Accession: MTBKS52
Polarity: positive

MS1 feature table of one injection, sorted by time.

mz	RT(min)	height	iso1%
149.140	5.35	4.1e1	-
431.170	5.35	3.0e1	-
133.110	5.36	2.7e1	-
520.244	5.38	7.7e1	-
141.962	5.39	4.3e1	-
115.968	5.39	1.8e1	-
128.956	5.40	6.2e1	-
110.018	5.40	1.9e1	-
114.072	5.40	9.1e0	-
186.961	5.41	3.8e1	-
114.976	5.41	1.2e1	-
158.004	5.42	1.0e1	-
112.961	5.43	1.2e1	-
676.215	5.44	5.1e0	-
392.259	5.45	3.4e1	-
186.977	5.47	2.4e1	-
111.524	5.47	8.1e0	-
854.318	5.48	1.1e1	-
130.971	5.49	7.8e1	-
437.156	5.49	2.0e1	-
112.020	5.50	3.0e1	-
158.966	5.51	1.1e2	-
671.208	5.53	8.5e1	-
112.962	5.53	1.3e1	-
115.972	5.54	2.1e1	-
236.184	5.54	1.1e1	-
111.527	5.56	1.0e1	-
635.305	5.57	5.2e1	-
271.193	5.57	4.2e1	-
751.100	5.57	3.4e1	-
112.021	5.57	2.1e1	-
211.143	5.57	1.7e1	-
325.176	5.58	4.9e1	-
267.156	5.58	1.9e1	-
713.253	5.58	1.9e1	-
113.965	5.59	6.2e1	-
139.997	5.61	1.8e1	-
405.154	5.61	1.2e1	-
100.513	5.61	1.1e1	-
519.245	5.64	1.7e1	-
